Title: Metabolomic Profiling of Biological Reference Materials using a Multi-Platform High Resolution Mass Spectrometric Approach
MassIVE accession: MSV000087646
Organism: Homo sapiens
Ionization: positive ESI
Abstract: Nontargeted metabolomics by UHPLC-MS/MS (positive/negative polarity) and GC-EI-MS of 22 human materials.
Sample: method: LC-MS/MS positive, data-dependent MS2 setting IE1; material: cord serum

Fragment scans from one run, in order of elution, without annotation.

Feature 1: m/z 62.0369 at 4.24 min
62.032 (18)
62.037 (54)
62.043 (100)

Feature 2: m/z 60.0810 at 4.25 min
54.006 (2)
55.909 (1)
60.081 (100)

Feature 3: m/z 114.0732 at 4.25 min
68.050 (4)
72.081 (6)
72.937 (100)
73.047 (6)
86.071 (4)
90.948 (63)
91.057 (24)
108.958 (15)

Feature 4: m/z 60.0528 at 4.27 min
59.931 (1)
60.045 (60)
60.053 (100)
60.081 (54)

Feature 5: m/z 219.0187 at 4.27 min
86.096 (100)
87.019 (5)
130.025 (5)
190.964 (6)

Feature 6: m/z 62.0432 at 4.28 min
58.776 (2)
59.879 (2)
62.043 (100)

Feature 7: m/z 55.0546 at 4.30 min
51.023 (2)
53.003 (17)
53.039 (37)
55.055 (100)

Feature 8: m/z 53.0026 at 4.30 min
50.015 (1)
51.023 (2)
53.003 (100)

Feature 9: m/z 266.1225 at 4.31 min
116.966 (5)
142.982 (12)
156.997 (30)
159.013 (8)
184.160 (5)
185.029 (15)
197.029 (13)
199.044 (54)
241.091 (100)
243.107 (47)
266.125 (15)

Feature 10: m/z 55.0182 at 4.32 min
51.023 (3)
53.003 (44)
53.039 (100)
55.018 (15)

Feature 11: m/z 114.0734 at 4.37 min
68.050 (4)
72.081 (5)
72.937 (100)
73.047 (5)
86.071 (3)
90.948 (63)
91.057 (22)
108.958 (17)

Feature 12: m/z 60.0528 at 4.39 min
59.931 (1)
60.045 (55)
60.053 (100)
60.081 (53)

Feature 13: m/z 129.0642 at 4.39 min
55.935 (100)
57.052 (3)
59.931 (3)
70.958 (9)
88.968 (19)
90.948 (5)
101.025 (3)
101.069 (56)
106.979 (5)
118.967 (3)
129.064 (27)

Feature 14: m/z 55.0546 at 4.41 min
51.023 (1)
53.003 (13)
53.039 (35)
55.055 (100)

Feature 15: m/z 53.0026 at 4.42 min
50.016 (1)
51.023 (2)
53.003 (100)

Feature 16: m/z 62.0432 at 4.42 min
50.771 (3)
57.544 (3)
59.521 (3)
62.043 (100)

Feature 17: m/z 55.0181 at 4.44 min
51.023 (6)
53.003 (49)
53.039 (100)
55.018 (19)

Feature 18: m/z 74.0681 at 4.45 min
54.042 (3)
55.935 (5)
56.050 (14)
56.058 (100)
57.034 (8)
74.068 (31)

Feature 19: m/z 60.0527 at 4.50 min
59.930 (1)
60.045 (56)
60.053 (100)
60.081 (45)

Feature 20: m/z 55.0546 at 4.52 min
51.023 (1)
53.003 (16)
53.039 (40)
55.055 (100)

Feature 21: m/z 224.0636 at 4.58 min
116.966 (21)
139.982 (34)
142.982 (9)
145.154 (5)
156.998 (63)
159.013 (14)
182.029 (8)
197.028 (15)
199.045 (63)
201.060 (24)
208.034 (9)
224.064 (100)

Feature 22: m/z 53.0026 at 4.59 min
50.015 (1)
51.023 (2)
53.003 (100)

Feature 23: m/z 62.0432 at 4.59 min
58.421 (2)
62.043 (100)

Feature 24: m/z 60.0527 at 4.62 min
54.006 (2)
60.053 (100)

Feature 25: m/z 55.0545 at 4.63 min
51.023 (2)
53.003 (19)
53.039 (40)
55.055 (100)

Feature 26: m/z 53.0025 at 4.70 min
50.015 (1)
51.023 (2)
53.003 (100)

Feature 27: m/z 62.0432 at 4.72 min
62.032 (19)
62.037 (75)
62.043 (100)

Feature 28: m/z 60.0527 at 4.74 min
54.006 (1)
60.053 (100)

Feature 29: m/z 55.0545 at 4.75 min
53.003 (17)
53.039 (43)
55.055 (100)

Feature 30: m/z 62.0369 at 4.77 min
57.183 (4)
62.037 (100)
